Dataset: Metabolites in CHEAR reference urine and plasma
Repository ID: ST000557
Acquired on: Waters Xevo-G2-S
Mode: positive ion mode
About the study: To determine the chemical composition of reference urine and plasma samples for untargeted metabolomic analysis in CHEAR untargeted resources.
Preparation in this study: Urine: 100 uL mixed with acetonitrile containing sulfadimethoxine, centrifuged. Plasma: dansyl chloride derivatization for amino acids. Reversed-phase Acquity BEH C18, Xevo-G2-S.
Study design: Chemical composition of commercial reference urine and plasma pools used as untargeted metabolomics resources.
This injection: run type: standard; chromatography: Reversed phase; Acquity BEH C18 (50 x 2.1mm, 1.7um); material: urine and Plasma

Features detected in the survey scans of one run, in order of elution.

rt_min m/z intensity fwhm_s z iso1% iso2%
0.67 155.972 2.3e2 11 - - -
0.67 329.003 1.6e2 10 - - -
0.67 399.991 1.1e2 20 - - -
0.69 324.000 2.8e2 7 - - -
0.69 243.008 2.3e2 18 - - -
0.69 392.966 1.8e2 7 - - -
0.69 390.015 1.7e2 7 - - -
0.69 112.299 1.5e2 14 - - -
0.69 319.976 1.4e2 12 - - -
0.69 328.028 1.2e2 8 - - -
0.69 285.975 1.1e2 9 - - -
0.69 135.064 7.1e1 9 - - -
0.71 287.933 2.4e2 11 - - -
0.71 387.008 2.1e2 8 - - -
0.71 398.963 1.7e2 11 - - -
0.71 435.041 1.6e2 15 - - -
0.71 144.056 1.6e2 6 - - -
0.71 187.030 1.5e2 8 - - -
0.71 225.965 1.3e2 8 - - -
0.71 111.013 1.1e2 5 - - -
0.71 158.075 1.1e2 6 - - -
0.72 397.972 3.2e2 7 - - -
0.72 200.021 2.2e2 12 - - -
0.72 388.999 1.6e2 13 - - -
0.72 399.948 1.5e2 10 - - -
0.72 398.981 1.1e2 11 - - -
0.72 562.913 7.2e1 12 - - -
0.74 317.981 3.2e2 8 - - -
0.74 469.877 2.1e2 10 - - -
0.74 318.001 1.9e2 7 - - -
0.74 408.976 1.6e2 11 - - -
0.74 551.891 1.3e2 8 - - -
0.76 279.970 1.6e2 9 - - -
0.76 112.068 1.6e2 7 - - -
0.76 223.005 1.2e2 6 - - -
0.76 224.955 9.9e1 13 - - -
0.76 115.021 8.1e1 13 - - -
0.76 137.982 8.0e1 11 - - -
0.78 384.974 3.2e2 10 - - -
0.78 399.969 3.1e2 7 - - -
0.78 187.041 2.4e2 8 - - -
0.78 469.892 2.3e2 13 - - -
0.78 137.993 1.5e2 8 - - -
0.78 112.132 1.3e2 8 - - -
0.78 273.972 1.3e2 8 - - -
0.78 112.060 1.1e2 12 - - -
0.78 622.907 1.0e2 16 - - -
0.78 410.957 9.2e1 6 - - -
0.79 140.004 3.1e2 10 - - -
0.79 390.002 2.5e2 18 - - -
0.79 214.970 9.4e1 10 - - -
0.81 385.936 2.5e2 7 - - -
0.81 554.927 2.3e2 11 - - -
0.81 564.883 2.2e2 5 - - -
0.81 224.963 2.1e2 7 - - -
0.81 130.068 1.1e2 7 - - -
0.81 580.920 8.8e1 7 - - -
0.83 387.221 3.0e2 10 - - -
0.83 237.005 3.0e2 14 - - -
0.83 555.912 2.1e2 18 - - -
0.83 279.953 1.3e2 7 - - -
0.83 289.971 1.2e2 9 - - -
0.83 140.012 8.8e1 6 - - -
0.84 387.217 3.0e2 8 - - -
0.84 390.961 3.0e2 13 - - -
0.84 187.033 2.5e2 6 - - -
0.84 324.036 2.1e2 8 - - -
0.84 469.913 2.1e2 5 - - -
0.84 553.934 2.0e2 13 - - -
0.84 222.041 1.9e2 5 - - -
0.84 419.964 1.7e2 7 - - -
0.84 280.972 1.6e2 9 - - -
0.84 329.035 1.6e2 8 - - -
0.84 555.869 1.4e2 8 - - -
0.84 286.924 1.2e2 9 - - -
0.84 335.010 1.1e2 10 - - -
0.84 277.186 1.1e2 7 - - -
0.86 279.963 2.3e2 7 - - -
0.86 396.957 1.7e2 8 - - -
0.86 392.962 1.2e2 5 - - -
0.86 317.967 1.0e2 8 - - -
0.86 112.045 6.3e1 8 - - -
0.88 469.885 2.5e2 4 - - -
0.88 335.972 1.9e2 7 - - -
0.89 283.941 2.2e2 8 - - -
0.89 280.108 2.1e2 8 - - -
0.89 333.016 1.9e2 8 - - -
0.89 239.069 1.5e2 7 - - -
0.89 161.250 1.2e2 14 - - -
0.91 283.957 2.6e2 12 - - -
0.91 139.994 1.6e2 7 - - -
0.91 328.025 1.5e2 7 - - -
0.91 398.965 1.4e2 9 - - -
0.93 288.935 2.3e2 10 - - -
0.93 155.984 1.6e2 8 - - -
0.93 200.030 1.5e2 18 - - -
0.94 116.058 1.9e2 6 - - -
0.97 285.950 2.5e2 9 - - -
0.97 215.001 1.4e2 10 - - -
0.98 155.975 2.8e2 5 - - -
0.98 160.133 1.2e2 8 - - -
0.98 197.002 9.0e1 9 - - -
1.02 158.079 2.1e2 4 - - -
1.03 280.102 2.6e2 11 - - -
1.03 284.976 2.0e2 6 - - -
1.03 160.059 1.5e2 11 - - -
1.03 173.989 1.1e2 9 - - -
1.03 130.058 8.8e1 16 - - -
1.05 332.018 1.5e2 7 - - -
1.05 135.063 1.3e2 9 - - -
1.07 194.117 1.9e2 6 - - -
1.07 149.062 1.1e2 18 - - -
1.07 215.995 6.3e1 15 - - -
1.08 145.049 2.9e2 16 - - -
1.08 161.259 2.3e2 16 - - -
1.08 115.045 8.8e1 11 - - -
1.17 146.063 1.2e2 9 - - -
1.17 200.015 5.4e1 7 - - -
1.19 191.968 9.5e1 9 - - -
1.22 140.004 1.3e2 7 - - -
1.22 96.051 9.6e1 11 - - -
1.22 160.146 9.3e1 8 - - -
1.22 234.000 7.4e1 7 - - -
1.24 158.078 2.6e2 9 - - -
1.24 280.088 1.1e2 8 - - -
1.24 160.135 1.1e2 7 - - -
1.24 107.055 4.5e1 8 - - -
1.25 173.961 1.2e2 5 - - -
1.25 333.023 6.8e1 9 - - -
1.28 200.021 2.7e2 6 - - -
1.28 143.159 2.1e2 4 - - -
1.28 283.945 6.3e1 5 - - -
1.29 162.084 1.0e2 17 - - -
1.29 142.204 8.3e1 19 - - -
1.31 155.969 2.2e2 10 - - -
1.31 89.035 1.3e2 8 - - -
1.31 157.048 1.3e2 5 - - -
1.31 143.191 6.9e1 7 - - -
1.33 157.083 1.1e2 5 - - -
1.33 223.013 7.8e1 8 - - -
1.34 160.119 1.9e2 12 - - -
1.34 379.056 5.4e1 8 - - -
1.36 117.062 3.1e2 10 - - -
1.36 160.028 7.1e1 4 - - -
1.38 143.162 3.0e2 6 - - -
1.38 140.003 2.6e2 17 - - -
1.38 157.075 2.2e2 7 - - -
1.39 160.126 2.4e2 8 - - -
1.39 135.060 2.3e2 11 - - -
1.39 157.072 2.2e2 8 - - -
1.39 274.038 7.2e1 9 - - -
1.41 239.071 1.2e2 9 - - -
1.41 222.028 9.2e1 9 - - -
1.43 144.222 2.5e2 8 - - -
1.43 161.189 2.1e2 6 - - -
1.43 158.997 7.2e1 12 - - -
1.44 142.210 2.2e2 17 - - -
1.44 89.047 1.8e2 7 - - -
1.44 115.040 1.5e2 12 - - -
1.44 160.041 1.2e2 6 - - -
1.44 158.063 1.0e2 8 - - -
1.46 144.228 2.0e2 12 - - -
1.46 239.063 1.7e2 4 - - -
1.46 149.065 8.6e1 9 - - -
1.48 145.084 1.4e2 12 - - -
1.48 130.065 1.2e2 8 - - -
1.50 279.117 1.6e2 8 - - -
1.50 381.088 1.2e2 7 - - -
1.50 373.093 7.1e1 8 - - -
1.50 118.101 6.4e1 8 - - -
1.50 118.058 4.8e1 8 - - -
1.51 162.104 3.0e2 7 - - -
1.51 214.993 2.7e2 17 - - -
1.51 152.019 2.4e2 5 - - -
1.51 375.094 2.1e2 26 - - -
1.53 160.049 3.0e2 5 - - -
1.53 116.188 1.9e2 17 - - -
1.53 215.005 1.6e2 10 - - -
1.53 143.169 1.4e2 13 - - -
1.53 114.040 1.3e2 10 - - -
1.53 375.119 8.8e1 5 - - -
1.55 143.126 7.9e1 5 - - -
1.55 159.979 7.1e1 16 - - -
1.56 144.213 1.3e2 10 - - -
1.56 135.054 1.3e2 9 - - -
1.58 160.146 1.8e2 12 - - -
1.58 145.062 1.8e2 6 - - -
1.58 160.737 1.2e2 8 - - -
1.58 161.183 9.7e1 9 - - -
1.60 280.103 1.7e2 9 - - -
1.62 134.209 2.9e2 16 - - -
1.62 375.077 1.6e2 8 - - -
1.62 157.029 9.5e1 6 - - -
1.64 116.185 1.7e2 7 - - -
1.64 146.064 1.7e2 12 - - -
1.64 379.079 1.6e2 7 - - -
1.64 221.008 1.3e2 10 - - -
1.64 239.077 1.1e2 17 - - -
1.65 279.078 2.0e2 9 - - -
1.65 157.089 1.4e2 11 - - -
1.65 130.071 1.1e2 22 - - -
1.65 137.993 5.2e1 7 - - -
1.67 214.997 2.6e2 7 - - -
1.67 118.093 1.9e2 9 - - -
1.69 214.983 2.3e2 7 - - -
1.69 112.021 2.2e2 21 - - -
1.69 117.049 1.9e2 21 - - -
1.69 160.023 1.5e2 17 - - -
1.69 162.259 1.2e2 13 - - -
1.69 155.986 9.7e1 6 - - -
1.69 381.099 6.6e1 7 - - -
1.69 351.072 6.3e1 14 - - -
1.70 160.036 1.0e2 6 - - -
1.70 276.042 5.3e1 10 - - -
1.72 160.149 2.0e2 6 - - -
1.72 115.038 1.7e2 10 - - -
1.72 280.095 1.2e2 16 - - -
1.74 162.084 2.5e2 6 - - -
1.74 157.071 2.4e2 11 - - -
1.74 112.029 1.7e2 9 - - -
1.74 133.053 7.4e1 12 - - -
1.75 112.024 3.0e2 6 - - -
1.75 257.117 5.6e1 13 - - -
1.77 135.057 3.1e2 8 - - -
1.77 143.192 1.6e2 6 - - -
1.77 161.026 1.6e2 6 - - -
1.77 159.058 1.5e2 5 - - -
1.77 157.031 1.3e2 10 - - -
1.77 215.008 1.0e2 10 - - -
1.79 118.065 9.3e1 11 - - -
1.80 157.084 3.1e2 11 - - -
1.80 144.227 2.8e2 9 - - -
1.80 160.131 2.5e2 19 - - -
1.80 117.044 1.3e2 19 - - -
1.80 194.116 9.9e1 8 - - -
1.82 162.108 2.5e2 7 - - -
1.84 143.334 8.4e1 14 - - -
1.86 160.139 2.4e2 7 - - -
1.86 239.069 1.5e2 9 - - -
1.86 161.057 1.2e2 10 - - -
1.86 197.004 1.1e2 9 - - -
1.86 116.195 1.1e2 8 - - -
1.86 112.014 8.3e1 8 - - -
1.87 143.178 1.6e2 11 - - -
1.89 276.035 2.2e2 11 - - -
1.89 140.003 2.0e2 33 - - -
1.89 377.097 1.7e2 7 - - -
1.89 137.987 6.0e1 5 - - -
1.91 116.187 1.2e2 11 - - -
1.91 114.043 1.1e2 10 - - -
1.93 214.980 2.1e2 7 - - -
1.93 214.997 1.9e2 16 - - -
1.94 157.067 3.1e2 6 - - -
1.94 134.203 2.3e2 6 - - -
1.96 155.967 1.4e2 9 - - -
1.96 157.043 1.3e2 7 - - -
1.96 162.078 1.2e2 7 - - -
1.98 112.025 1.6e2 8 - - -
2.00 382.083 7.0e1 9 - - -
2.00 129.054 6.4e1 12 - - -
2.01 157.090 2.0e2 13 - - -
2.01 103.039 1.6e2 13 - - -
2.01 89.161 1.1e2 12 - - -
2.03 166.044 2.0e2 6 - - -
2.03 161.169 1.5e2 11 - - -
2.05 114.033 2.5e2 11 - - -
2.05 372.072 2.4e2 7 - - -
2.05 115.039 1.9e2 13 - - -
2.05 274.028 1.2e2 10 - - -
2.05 90.041 1.1e2 13 - - -
2.06 114.038 2.7e2 6 - - -
2.06 115.047 2.1e2 13 - - -
2.08 114.029 2.4e2 5 - - -
2.08 133.052 2.2e2 4 - - -
2.08 378.081 1.8e2 7 - - -
2.10 372.085 2.8e2 5 - - -
2.10 157.035 1.9e2 7 - - -
2.10 257.107 1.8e2 8 - - -
2.10 379.059 1.3e2 10 - - -
2.10 383.117 1.1e2 4 - - -
2.11 116.188 3.1e2 3 - - -
2.11 130.067 2.9e2 23 - - -
2.11 143.112 2.2e2 9 - - -
2.11 257.119 1.6e2 31 - - -
2.11 90.046 1.1e2 5 - - -
2.13 115.044 2.2e2 5 - - -
2.13 143.102 2.1e2 7 - - -
2.13 143.025 2.1e2 6 - - -
2.15 276.033 1.9e2 4 - - -
2.15 161.150 1.1e2 11 - - -
2.15 118.077 1.1e2 5 - - -
2.15 239.081 8.9e1 6 - - -
2.16 158.063 2.3e2 13 - - -
2.16 160.031 1.6e2 7 - - -
2.18 280.102 2.0e2 8 - - -
2.18 139.997 2.0e2 26 - - -
2.18 149.060 1.8e2 7 - - -
2.18 130.057 7.7e1 8 - - -
2.18 173.966 7.2e1 9 - - -
2.22 112.026 2.2e2 4 - - -
2.22 163.079 9.9e1 16 - - -
2.24 167.041 3.3e2 7 - - -
2.24 155.976 2.5e2 18 - - -
2.24 257.101 1.8e2 5 - - -
2.24 168.026 1.5e2 3 - - -
2.25 239.156 1.8e2 8 - - -
2.25 131.073 8.5e1 11 - - -
2.27 118.099 1.1e2 11 - - -
2.29 224.081 2.3e2 7 - - -
2.30 112.021 2.8e2 11 - - -
2.30 159.001 8.7e1 9 - - -
2.32 112.029 1.1e2 7 - - -
2.34 257.104 1.9e2 7 - - -
2.36 194.112 2.4e2 14 - - -
2.39 284.964 9.5e1 16 - - -
2.41 130.159 3.1e2 9 - - -
2.41 173.070 2.5e2 7 - - -
2.41 118.081 2.0e2 22 - - -
2.41 222.123 1.5e2 5 - - -
2.41 285.954 6.1e1 11 - - -
2.42 239.056 9.8e1 8 - - -
2.44 214.996 2.8e2 13 - - -
2.44 198.107 2.3e2 4 - - -
2.46 214.978 1.7e2 9 - - -
2.46 257.126 9.5e1 8 - - -
2.47 145.050 1.5e2 8 - - -
2.47 149.064 1.3e2 18 - - -
2.47 130.061 1.3e2 7 - - -
2.47 199.004 8.3e1 5 - - -
2.49 200.030 2.2e2 8 - - -
2.49 224.129 2.1e2 32 - - -
2.51 337.114 1.0e2 11 - - -
2.51 223.013 9.3e1 5 - - -
2.53 112.029 2.4e2 12 - - -
2.55 134.067 2.7e2 4 - - -
2.55 89.044 6.6e1 6 - - -
2.56 139.994 2.5e2 8 - - -
2.56 181.033 1.1e2 11 - - -
2.58 254.091 2.3e2 6 - - -
2.58 140.002 2.0e2 10 - - -
2.58 224.141 9.5e1 18 - - -
2.61 116.050 2.0e2 7 - - -
2.61 222.119 1.4e2 14 - - -
2.61 145.066 1.2e2 14 - - -
2.61 215.004 9.4e1 13 - - -
2.63 146.064 2.2e2 7 - - -
2.63 142.060 2.0e2 12 - - -
2.63 139.988 1.9e2 9 - - -
2.65 140.007 2.9e2 16 - - -
2.65 161.077 1.9e2 4 - - -
2.65 257.098 1.6e2 7 - - -
2.65 130.066 9.5e1 6 - - -
2.66 142.052 3.3e2 12 - - -
2.66 257.112 3.2e2 7 - - -
2.66 134.064 2.6e2 7 - - -
2.66 202.105 1.2e2 13 - - -
2.68 296.101 2.0e2 6 - - -
2.68 224.121 9.5e1 11 - - -
2.68 86.060 4.4e1 6 - - -
2.70 337.098 8.1e1 9 - - -
2.70 143.041 7.2e1 11 - - -
2.70 157.982 7.0e1 19 - - -
2.73 222.027 1.2e2 22 - - -
2.73 155.972 1.2e2 7 - - -
2.73 195.131 6.4e1 6 - - -
2.75 173.100 2.6e2 7 - - -
2.77 117.059 2.9e2 9 - - -
2.78 181.025 1.5e2 8 - - -
2.80 214.985 1.9e2 13 - - -
2.80 170.064 1.8e2 14 - - -
2.80 89.044 9.6e1 13 - - -
2.82 112.020 3.0e2 7 - - -
2.82 222.112 2.0e2 14 - - -
2.84 171.146 1.3e2 10 - - -
2.86 257.121 1.8e2 10 - - -
2.86 236.149 1.8e2 43 - - -
2.86 194.131 1.2e2 8 - - -
2.87 134.066 2.1e2 6 - - -
2.87 145.082 1.8e2 12 - - -
2.87 146.073 8.0e1 10 - - -
2.89 142.048 1.1e2 5 - - -
2.89 239.070 7.9e1 10 - - -
2.89 257.093 7.9e1 5 - - -
2.91 149.056 1.3e2 5 - - -
2.91 130.160 1.2e2 12 - - -
2.92 170.069 3.0e2 8 - - -
2.92 170.080 1.6e2 8 - - -
2.92 144.058 1.2e2 15 - - -
2.92 184.053 9.0e1 11 - - -
2.94 214.990 2.7e2 12 - - -
2.99 252.072 2.2e2 5 - - -
2.99 227.095 1.9e2 5 - - -
3.01 149.062 1.7e2 10 - - -
3.01 155.976 1.4e2 15 - - -
3.02 279.117 3.2e2 16 - - -
3.02 194.127 2.8e2 10 - - -
3.02 116.056 2.2e2 8 - - -
3.02 337.105 1.7e2 11 - - -
3.02 214.975 1.2e2 8 - - -
3.06 258.132 1.0e2 8 - - -
